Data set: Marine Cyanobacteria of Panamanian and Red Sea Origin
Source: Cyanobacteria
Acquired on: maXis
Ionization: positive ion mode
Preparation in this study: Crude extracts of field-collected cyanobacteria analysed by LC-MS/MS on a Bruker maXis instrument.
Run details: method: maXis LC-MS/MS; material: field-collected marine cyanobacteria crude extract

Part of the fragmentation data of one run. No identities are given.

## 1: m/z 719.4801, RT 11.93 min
607.350|1.000;
589.330|0.686;
645.396|0.664;
266.146|0.555;
717.483|0.518;
477.206|0.504;
185.080|0.482;
173.127|0.453;
251.150|0.453;
608.361|0.416;
335.211|0.394;
419.335|0.380;
663.422|0.365;
111.043|0.357;
533.268|0.357;
686.660|0.350;
550.350|0.336;
717.315|0.336;
495.216|0.321;
702.688|0.306;
606.336|0.299

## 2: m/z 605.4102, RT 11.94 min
605.403|1.000;
493.277|0.250;
225.076|0.149;
250.256|0.084;
494.282|0.075;
179.071|0.072;
381.152|0.060;
207.066|0.059;
197.082|0.058;
321.131|0.056;
590.586|0.049;
433.255|0.045;
278.281|0.034;
545.385|0.034;
151.075|0.033;
226.079|0.032;
603.464|0.031;
377.192|0.028;
603.407|0.025;
233.080|0.024;
264.271|0.024;
602.448|0.023;
152.076|0.022;
180.076|0.022;
177.097|0.020;
205.090|0.019;
251.093|0.019;
133.060|0.019;
198.081|0.019;
135.044|0.018;
146.115|0.018;
267.283|0.017;
546.380|0.017;
238.257|0.017;
228.082|0.016;
268.263|0.016

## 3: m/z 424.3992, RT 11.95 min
424.394|1.000;
390.347|0.234;
166.096|0.153;
298.250|0.109;
170.119|0.075;
146.100|0.065;
422.205|0.058;
151.075|0.058;
284.238|0.052;
391.355|0.051;
200.143|0.048;
299.254|0.046;
172.115|0.043;
274.254|0.040;
148.113|0.039;
165.090|0.033;
422.339|0.033;
281.203|0.031;
302.290|0.031;
147.103|0.030;
394.293|0.030;
338.996|0.027;
132.079|0.027;
286.114|0.027;
389.411|0.027;
310.251|0.027;
244.208|0.026;
288.268|0.026;
205.206|0.025;
422.257|0.023;
330.317|0.022;
353.332|0.022;
149.153|0.022;
158.094|0.022;
377.353|0.022;
121.103|0.021

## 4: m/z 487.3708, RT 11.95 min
487.366|1.000;
485.354|0.070;
485.397|0.056;
347.683|0.050;
445.321|0.048;
444.324|0.044;
169.048|0.042;
261.108|0.040;
105.069|0.040;
443.301|0.038;
449.334|0.034;
119.090|0.031;
167.176|0.031;
415.279|0.031;
137.132|0.031;
157.113|0.029;
263.116|0.028;
444.383|0.027;
211.170|0.027;
276.137|0.025;
444.246|0.025;
219.181|0.024;
231.142|0.024;
484.358|0.023;
187.060|0.022;
355.283|0.022;
111.118|0.022;
262.127|0.022;
328.250|0.022;
244.115|0.021;
459.254|0.021;
471.371|0.021

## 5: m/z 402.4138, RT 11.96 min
402.409|1.000;
400.396|0.113;
101.100|0.081;
330.168|0.072;
345.313|0.072;
159.117|0.058;
399.391|0.058;
185.082|0.051

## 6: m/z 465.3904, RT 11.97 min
465.384|1.000;
308.201|0.337;
420.326|0.148;
353.259|0.123;
322.252|0.117;
250.160|0.105;
309.204|0.094;
168.080|0.073;
421.329|0.066;
321.244|0.058;
336.272|0.052;
354.259|0.046;
241.132|0.044;
196.076|0.038;
224.144|0.035;
392.332|0.034;
280.204|0.030;
323.258|0.030;
393.333|0.030;
237.114|0.029;
251.164|0.029;
182.099|0.027;
337.272|0.026;
225.146|0.017;
211.129|0.017;
238.114|0.016;
422.345|0.014;
258.256|0.014

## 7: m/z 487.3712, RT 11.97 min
487.365|1.000;
206.044|0.069;
243.123|0.060;
169.049|0.059;
111.117|0.037;
485.360|0.036;
416.282|0.031;
449.344|0.030;
187.062|0.028;
444.324|0.027;
207.056|0.025;
460.252|0.025;
155.130|0.022;
417.276|0.022;
245.076|0.022;
443.321|0.022;
168.034|0.021;
448.264|0.021;
125.130|0.020;
146.120|0.019;
484.436|0.017;
245.127|0.016;
459.265|0.015;
439.345|0.015;
484.378|0.015;
211.159|0.015;
421.228|0.015;
405.267|0.014;
428.417|0.014;
446.240|0.014;
445.230|0.013;
478.223|0.013

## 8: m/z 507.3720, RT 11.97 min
507.367|1.000;
465.382|0.378;
505.356|0.299;
505.452|0.105;
504.459|0.082;
308.197|0.078;
168.079|0.063;
504.336|0.063;
353.252|0.060;
281.103|0.056;
505.264|0.052;
504.383|0.047;
420.328|0.046;
109.102|0.042

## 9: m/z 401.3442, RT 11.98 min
401.340|1.000;
398.380|0.553;
185.077|0.313;
175.145|0.306;
105.071|0.199;
192.097|0.199;
123.088|0.196;
399.380|0.175;
161.131|0.151;
399.218|0.148

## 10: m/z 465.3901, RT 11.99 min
465.383|1.000;
308.202|0.182;
420.328|0.101;
250.161|0.089;
322.254|0.083;
353.257|0.069;
309.207|0.053;
196.075|0.052;
168.082|0.042;
392.331|0.037;
354.258|0.035;
421.330|0.035;
280.205|0.026;
341.249|0.025;
321.245|0.024;
323.255|0.024;
336.270|0.024;
337.276|0.024;
462.343|0.023;
241.133|0.021;
224.142|0.019;
210.131|0.018;
197.072|0.017;
205.132|0.017;
463.414|0.017;
225.075|0.016;
204.094|0.016;
342.249|0.016;
182.101|0.014;
186.978|0.014;
463.341|0.014;
242.143|0.014;
199.151|0.013;
405.300|0.013;
298.748|0.012;
201.104|0.012

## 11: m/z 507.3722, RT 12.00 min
507.367|1.000;
465.382|0.177;
505.348|0.129;
505.397|0.102;
335.181|0.098;
466.385|0.096;
107.003|0.070;
504.087|0.070;
218.012|0.068;
211.061|0.053;
505.519|0.053;
308.213|0.051;
133.104|0.049;
447.364|0.047;
504.500|0.043

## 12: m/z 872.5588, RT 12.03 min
872.552|1.000;
812.527|0.234;
326.173|0.215;
390.189|0.161;
813.543|0.143;
814.541|0.120;
605.402|0.114;
336.165|0.110;
354.178|0.091;
700.402|0.085;
344.187|0.074;
327.177|0.071;
372.179|0.067;
869.592|0.060;
512.351|0.054;
793.577|0.053;
641.380|0.051;
753.531|0.051;
446.264|0.051;
355.169|0.048;
195.122|0.047;
319.180|0.047;
701.413|0.046;
308.165|0.044;
386.193|0.044;
754.508|0.042;
286.148|0.040;
299.182|0.040;
363.178|0.040;
423.250|0.040;
215.091|0.039;
359.241|0.039;
752.506|0.037;
870.553|0.037;
464.258|0.036;
249.179|0.035

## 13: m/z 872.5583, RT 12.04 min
872.549|1.000;
812.526|0.269;
372.181|0.264;
813.545|0.261;
390.191|0.133;
326.174|0.131;
344.185|0.127;
752.499|0.117;
391.196|0.097;
373.183|0.088;
354.169|0.084;
345.189|0.078;
605.394|0.074;
700.401|0.073;
814.541|0.070;
465.261|0.059;
327.180|0.056;
760.409|0.055;
282.189|0.052;
454.445|0.051;
507.306|0.051;
446.253|0.048;
753.511|0.048;
337.157|0.045;
328.192|0.044;
640.388|0.044;
298.182|0.043;
695.455|0.043;
464.262|0.043;
419.300|0.042;
280.169|0.041;
442.311|0.041;
393.198|0.040;
617.330|0.040;
309.157|0.040;
382.266|0.040

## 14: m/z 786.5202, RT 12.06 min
786.511|1.000;
346.166|0.193;
726.495|0.133;
318.169|0.104;
727.509|0.099;
328.154|0.084;
364.172|0.084;
728.525|0.082;
705.533|0.076;
300.157|0.075;
272.163|0.073;
666.467|0.059;
225.077|0.053;
352.219|0.052;
323.158|0.051;
675.386|0.051;
282.148|0.050;
531.291|0.050;
310.143|0.048;
554.344|0.046;
463.349|0.045;
669.499|0.042;
674.395|0.041;
173.096|0.039;
305.149|0.039;
254.152|0.038;
783.638|0.037;
301.170|0.036;
390.283|0.036;
109.104|0.036;
784.564|0.034;
614.366|0.034;
777.021|0.034;
72.903|0.033;
302.219|0.033;
329.156|0.033

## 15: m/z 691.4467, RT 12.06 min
251.092|1.000;
691.437|0.714;
688.476|0.589;
233.081|0.437;
689.479|0.366;
205.087|0.244;
252.094|0.155;
628.452|0.125;
516.327|0.116;
269.103|0.095;
308.147|0.086;
576.349|0.079;
519.293|0.073;
631.418|0.069;
520.318|0.068;
629.457|0.061;
216.101|0.059;
309.150|0.056;
632.435|0.051;
161.096|0.046;
290.137|0.044;
577.348|0.043;
223.099|0.041;
187.075|0.041

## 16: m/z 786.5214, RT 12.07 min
786.510|1.000;
346.165|0.202;
726.490|0.167;
318.169|0.128;
328.156|0.116;
300.160|0.107;
614.362|0.106;
254.154|0.072;
364.172|0.070;
727.500|0.060;
728.519|0.060;
273.150|0.051;
282.148|0.049;
555.354|0.043;
666.475|0.042;
674.382|0.042;
277.161|0.039;
402.225|0.038;
348.171|0.037;
554.348|0.035;
705.537|0.034;
347.162|0.031;
442.213|0.028;
729.500|0.028;
272.165|0.027;
379.216|0.027;
615.378|0.027;
531.298|0.025;
667.470|0.025;
203.063|0.024;
184.069|0.024;
355.179|0.024;
400.244|0.024;
670.428|0.024;
221.144|0.024;
94.066|0.023

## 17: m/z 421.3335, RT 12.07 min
421.330|1.000;
149.025|0.376;
170.115|0.308;
185.137|0.179;
100.037|0.098;
177.154|0.092;
284.236|0.092;
323.279|0.088;
419.295|0.088;
281.175|0.080;
168.090|0.077;
227.213|0.073;
141.018|0.072;
296.240|0.072;
352.430|0.071;
282.177|0.070;
419.343|0.070;
224.150|0.069;
160.117|0.064;
215.145|0.061;
378.288|0.061;
127.149|0.059;
123.116|0.058;
171.124|0.058;
251.179|0.055;
145.104|0.054;
150.024|0.051;
379.274|0.051;
99.080|0.050;
119.084|0.050;
174.133|0.050

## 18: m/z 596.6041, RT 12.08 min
596.597|1.000;
225.075|0.602;
578.586|0.398;
411.274|0.321;
281.136|0.314;
579.590|0.283;
312.331|0.254;
338.196|0.248;
488.298|0.246;
299.147|0.216;
264.126|0.202;
161.055|0.188;
282.141|0.188;
192.137|0.173;
313.197|0.173;
448.313|0.165;
207.066|0.145;
332.187|0.145;
523.406|0.140;
228.230|0.129;
336.180|0.128;
449.319|0.128;
220.097|0.126;
190.119|0.125;
256.267|0.123;
594.502|0.123;
283.265|0.120;
392.238|0.120;
266.284|0.119;
488.352|0.117;
593.472|0.116;
238.255|0.114;
340.360|0.108;
294.313|0.103;
368.383|0.103;
165.057|0.100

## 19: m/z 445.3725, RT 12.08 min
442.441|1.000;
443.444|0.815;
324.243|0.286;
145.101|0.203;
281.225|0.165;
163.151|0.148;
224.150|0.133;
169.105|0.128;
189.163|0.121;
171.117|0.120;
177.163|0.117;
119.086|0.116;
445.372|0.114;
161.135|0.109;
159.113|0.105;
443.338|0.104;
245.190|0.101;
120.089|0.100;
195.116|0.098;
217.121|0.098;
206.163|0.096;
322.270|0.094;
403.301|0.092;
157.097|0.086;
443.372|0.086;
131.086|0.085;
155.091|0.085;
153.094|0.082;
216.921|0.082;
442.394|0.082;
443.294|0.081;
218.135|0.080;
175.147|0.078;
197.131|0.077;
107.090|0.076;
175.116|0.076

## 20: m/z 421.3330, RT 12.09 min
421.332|1.000;
170.117|0.485;
149.023|0.301;
142.122|0.130;
141.017|0.125;
99.082|0.112;
282.174|0.083;
286.254|0.079;
185.137|0.077;
172.113|0.070;
379.278|0.070;
298.256|0.067;
260.232|0.066;
281.173|0.065;
284.233|0.062;
146.095|0.057;
124.096|0.057;
140.072|0.055;
353.211|0.052;
419.119|0.052;
222.092|0.051;
285.245|0.051;
130.121|0.050;
198.148|0.048;
171.124|0.047;
323.275|0.047;
217.161|0.046;
362.311|0.043;
224.170|0.040;
251.085|0.039;
119.090|0.038;
150.028|0.038;
252.195|0.038;
365.188|0.038;
169.114|0.037;
419.353|0.036

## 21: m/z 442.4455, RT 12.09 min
442.442|1.000;
440.427|0.212;
440.389|0.148;
398.304|0.042;
134.093|0.042;
328.270|0.040;
171.116|0.039;
193.091|0.039;
161.080|0.037;
408.333|0.036;
231.172|0.035;
132.079|0.035;
276.114|0.035;
188.144|0.031;
382.319|0.030;
192.099|0.029;
345.274|0.029;
440.325|0.029;
135.104|0.028;
315.154|0.028;
427.354|0.028;
439.211|0.028;
146.102|0.028;
286.255|0.027;
440.187|0.027;
247.245|0.025;
274.259|0.025;
206.159|0.025;
275.253|0.025;
300.267|0.025;
439.374|0.025;
229.212|0.024;
231.210|0.024

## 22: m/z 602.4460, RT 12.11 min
602.438|1.000;
600.421|0.227;
225.077|0.196;
490.312|0.159;
207.066|0.095;
378.192|0.067;
433.259|0.057;
491.316|0.053;
179.070|0.042;
493.279|0.035;
161.062|0.031;
545.381|0.029;
488.300|0.028;
600.547|0.026;
377.199|0.025;
489.302|0.024;
376.247|0.023;
321.130|0.022;
581.393|0.022;
379.187|0.020;
523.407|0.019;
599.417|0.019;
299.150|0.019;
181.084|0.018;
189.052|0.018;
173.137|0.018;
381.153|0.018;
337.206|0.017;
376.177|0.017;
434.260|0.017;
400.816|0.016;
494.280|0.015;
165.055|0.015;
281.137|0.014;
564.717|0.014;
412.283|0.013

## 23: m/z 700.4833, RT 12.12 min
700.477|1.000;
320.149|0.228;
256.134|0.136;
640.455|0.109;
528.330|0.107;
302.141|0.099;
274.145|0.075;
416.201|0.074;
529.328|0.069;
588.348|0.068;
261.110|0.066;
292.151|0.062;
321.150|0.058;
246.146|0.057;
641.456|0.053;
487.327|0.039;
221.079|0.035;
686.699|0.035;
584.385|0.032;
257.140|0.032;
365.174|0.032;
265.113|0.031;
458.219|0.031;
266.109|0.030;
486.836|0.030;
376.215|0.029;
285.102|0.029;
357.349|0.028;
589.359|0.028;
284.125|0.028;
530.341|0.027;
54.937|0.026;
698.452|0.024;
595.287|0.024;
319.732|0.024;
364.184|0.024

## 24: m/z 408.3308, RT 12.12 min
408.326|1.000;
242.153|0.165;
172.077|0.160;
145.106|0.108;
255.162|0.103;
406.363|0.099;
338.246|0.092;
199.107|0.084;
219.167|0.083;
239.132|0.080;
186.094|0.077;
406.417|0.077;
187.104|0.075;
173.074|0.061;
360.431|0.060;
156.079|0.059;
214.162|0.058;
228.185|0.057;
163.139|0.053;
141.066|0.051;
406.313|0.050;
144.080|0.048;
240.135|0.048;
123.117|0.047;
339.250|0.047;
203.109|0.045;
95.083|0.043;
226.116|0.043;
244.163|0.042;
284.200|0.042;
184.079|0.041;
405.381|0.041;
185.081|0.040;
298.211|0.039;
406.145|0.039;
121.098|0.038

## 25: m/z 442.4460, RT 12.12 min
442.441|1.000;
440.387|0.208;
440.424|0.151;
206.156|0.060;
439.333|0.040;
187.108|0.040;
148.110|0.039;
93.073|0.038;
144.084|0.037;
216.177|0.036;
132.079|0.036;
329.312|0.036;
288.270|0.034;
274.247|0.033;
193.171|0.032;
119.083|0.029;
394.429|0.027;
275.256|0.026;
427.372|0.026;
190.152|0.024;
302.272|0.021;
298.258|0.021

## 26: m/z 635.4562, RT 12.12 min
635.447|1.000;
633.432|0.596;
616.601|0.372;
617.609|0.297;
278.284|0.290;
618.616|0.244;
264.270|0.231;
523.321|0.219;
251.261|0.212;
250.252|0.167;
262.254|0.163;
521.305|0.149;
411.200|0.133;
268.261|0.131;
632.436|0.128;
236.240|0.123;
311.287|0.121;
265.271|0.117;
632.487|0.105;
279.289|0.104;
619.618|0.098;
633.577|0.097;
205.213|0.092;
135.113|0.091;
283.275|0.088;
123.115|0.085;
508.337|0.085;
632.625|0.085;
586.869|0.084;
238.252|0.082;
409.184|0.082;
633.657|0.071;
187.147|0.069;
296.292|0.065;
524.330|0.065;
252.272|0.061

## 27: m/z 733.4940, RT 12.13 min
733.484|1.000;
731.518|0.203;
562.348|0.184;
561.339|0.183;
449.212|0.130;
673.465|0.126;
279.085|0.087;
621.354|0.086;
730.519|0.073;
604.449|0.070;
207.105|0.066;
622.375|0.064;
563.339|0.058;
619.325|0.057;
729.329|0.057;
730.609|0.055;
298.102|0.055;
582.411|0.054;
567.765|0.050;
604.364|0.050;
727.375|0.050;
167.099|0.047;
618.399|0.044;
641.097|0.044;
280.089|0.043;
674.484|0.042;
520.322|0.039;
729.467|0.037;
492.318|0.036;
619.383|0.035;
498.456|0.034;
603.351|0.034;
620.375|0.034;
731.766|0.033;
337.073|0.032

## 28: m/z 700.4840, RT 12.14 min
700.476|1.000;
528.328|0.161;
320.150|0.157;
640.455|0.117;
256.132|0.079;
302.140|0.074;
274.145|0.068;
416.201|0.066;
246.148|0.045;
588.350|0.043;
641.458|0.040;
229.123|0.039;
529.330|0.033;
292.154|0.032;
321.153|0.030;
303.144|0.029;
589.349|0.025;
261.112|0.022;
228.140|0.020;
257.137|0.020;
584.385|0.019;
275.146|0.017;
348.220|0.017;
200.140|0.016;
284.131|0.016;
487.333|0.016;
317.170|0.015;
642.464|0.015;
150.091|0.014;
165.055|0.014;
445.252|0.014;
590.346|0.013;
202.129|0.012;
201.128|0.012;
645.432|0.012;
318.166|0.012

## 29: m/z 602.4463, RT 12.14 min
602.440|1.000;
490.312|0.156;
207.064|0.117;
600.423|0.112;
493.275|0.104;
225.075|0.100;
378.188|0.092;
433.253|0.076;
491.317|0.046;
488.299|0.045;
161.060|0.041;
600.549|0.040;
411.273|0.039;
226.078|0.038;
381.152|0.038;
582.404|0.037;
376.175|0.037;
434.256|0.037;
545.380|0.033;
135.116|0.033;
523.399|0.031;
416.249|0.030;
165.127|0.028;
179.068|0.024;
389.268|0.023;
503.564|0.023;
599.424|0.022;
281.140|0.021;
599.307|0.021;
581.401|0.021;
321.139|0.021;
147.084|0.020;
209.084|0.020;
208.093|0.019;
392.250|0.019;
489.310|0.019

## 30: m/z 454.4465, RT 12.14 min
454.442|1.000;
328.303|0.024;
120.082|0.020;
148.117|0.014;
300.273|0.014;
452.424|0.014;
286.254|0.013;
452.357|0.013;
342.317|0.013;
413.257|0.012;
187.040|0.012;
258.229|0.011;
314.284|0.011;
132.084|0.010;
451.215|0.010;
260.228|0.009;
272.233|0.009;
452.473|0.009;
121.104|0.008;
298.260|0.008;
288.267|0.008;
354.281|0.008;
202.157|0.008;
230.182|0.008;
451.365|0.008;
147.120|0.008;
302.288|0.008;
370.340|0.008;
340.302|0.007;
206.158|0.007;
452.300|0.007;
356.336|0.007;
330.294|0.006;
160.113|0.006;
197.105|0.006;
121.088|0.006

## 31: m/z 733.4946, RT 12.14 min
733.487|1.000;
561.340|0.209;
279.090|0.083;
449.213|0.079;
562.339|0.073;
731.529|0.073;
207.102|0.071;
674.450|0.071;
450.220|0.070;
673.465|0.068;
730.513|0.063;
621.360|0.057;
493.315|0.051;
217.079|0.047;
355.333|0.047;
714.682|0.046;
509.228|0.045;
622.348|0.045;
201.132|0.043;
436.238|0.042;
619.419|0.042;
583.986|0.039;
253.111|0.039;
416.048|0.039;
487.348|0.033;
261.070|0.031;
280.089|0.031;
590.358|0.030;
618.401|0.030;
577.408|0.029;
569.314|0.027;
602.391|0.027;
337.089|0.026;
481.376|0.025;
728.498|0.025

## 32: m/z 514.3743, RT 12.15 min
514.367|1.000;
255.123|0.368;
181.047|0.195;
458.303|0.135;
199.062|0.115;
512.517|0.099;
256.130|0.076;
511.412|0.069;
109.069|0.064;
400.366|0.058;
367.243|0.057;
231.148|0.054;
511.365|0.052;
512.483|0.051;
495.377|0.049;
459.310|0.048;
295.118|0.047;
512.421|0.047;
379.300|0.045;
512.349|0.045;
287.245|0.044;
54.951|0.041;
158.120|0.041;
160.124|0.041;
232.138|0.036;
350.252|0.036;
417.337|0.036;
184.119|0.035;
496.376|0.034;
471.365|0.032;
472.355|0.032;
135.084|0.031;
311.199|0.031;
317.145|0.028;
511.510|0.028;
182.055|0.027

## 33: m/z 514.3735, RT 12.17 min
514.369|1.000;
255.123|0.977;
181.049|0.799;
199.057|0.352;
109.065|0.335;
182.053|0.298;
512.414|0.212;
511.362|0.162;
256.129|0.154;
458.305|0.148;
511.404|0.143;
311.187|0.102;
135.043|0.095;
151.078|0.087;
135.077|0.082;
287.242|0.080;
498.395|0.077;
165.128|0.076;
183.058|0.072;
367.251|0.072;
407.243|0.072;
497.383|0.072;
512.352|0.072;
511.263|0.069;
350.240|0.068;
119.083|0.063;
512.471|0.063;
191.109|0.062;
512.514|0.059;
137.060|0.057;
200.066|0.056;
257.153|0.054;
241.206|0.053;
249.153|0.053;
329.224|0.053;
484.474|0.052

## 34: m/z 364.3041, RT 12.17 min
364.300|1.000;
216.178|0.183;
306.223|0.122;
293.215|0.089;
362.343|0.088;
284.295|0.070;
332.238|0.065;
292.205|0.061;
217.179|0.055;
138.128|0.051;
322.256|0.048;
362.289|0.048;
147.083|0.047;
308.246|0.047;
169.100|0.042;
223.144|0.042

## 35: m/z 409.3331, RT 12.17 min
409.329|1.000;
407.306|0.729;
407.193|0.224;
224.097|0.146;
200.107|0.130;
158.063|0.092;
317.120|0.092;
198.120|0.080;
153.128|0.079;
342.279|0.077;
326.248|0.072;
241.126|0.071;
185.086|0.066;
172.075|0.065;
260.115|0.055

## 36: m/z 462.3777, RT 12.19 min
462.374|1.000;
332.238|0.167;
460.360|0.128;
421.355|0.117;
181.082|0.113;
391.278|0.109;
380.309|0.105;
390.283|0.105;
261.149|0.088;
187.125|0.078;
220.102|0.078;
238.130|0.078;
378.148|0.078;
444.360|0.072;
197.082|0.068;
459.368|0.054;
350.241|0.053;
145.104|0.052

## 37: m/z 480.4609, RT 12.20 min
480.458|1.000;
120.078|0.120;
314.287|0.085;
311.314|0.078;
478.434|0.070;
185.109|0.060;
195.142|0.056;
131.094|0.055;
478.499|0.053;
300.268|0.043;
216.172|0.040;
441.303|0.036

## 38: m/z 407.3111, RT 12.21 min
407.305|1.000;
224.095|0.061;
405.175|0.046;
376.356|0.039;
118.083|0.038;
151.105|0.031;
130.075|0.030;
167.145|0.030;
241.144|0.030;
225.098|0.029;
319.266|0.029;
115.079|0.028;
340.264|0.028;
184.076|0.027;
226.099|0.026;
171.095|0.025;
240.131|0.025;
211.090|0.022;
363.329|0.022;
129.071|0.020;
405.346|0.019;
237.102|0.019

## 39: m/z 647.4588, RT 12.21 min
647.451|1.000;
535.323|0.112;
536.326|0.103;
423.203|0.078;
645.478|0.058;
262.257|0.048;
629.613|0.037;
424.203|0.036;
517.316|0.036;
628.602|0.031;
630.624|0.029;
538.361|0.026;
309.152|0.026;
297.089|0.025;
133.102|0.023;
384.210|0.021;
105.078|0.019;
183.046|0.019;
293.072|0.019;
279.079|0.018;
643.517|0.018;
117.067|0.018;
501.334|0.018;
645.615|0.018;
645.955|0.018;
506.411|0.017;
645.426|0.017;
408.209|0.017;
632.670|0.017

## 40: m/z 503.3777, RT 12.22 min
503.372|1.000;
237.145|0.510;
238.150|0.180;
501.348|0.176;
444.329|0.153;
253.135|0.152;
463.357|0.129;
430.306|0.115;
501.425|0.111;
431.304|0.108;
413.319|0.101;
324.293|0.091;
161.097|0.088;
397.451|0.085;
466.331|0.085;
109.102|0.084;
299.105|0.082;
470.438|0.075;
254.140|0.074;
445.334|0.074;
282.184|0.071;
432.330|0.061;
501.522|0.057;
328.297|0.055;
465.343|0.055;
501.259|0.055;
191.101|0.054
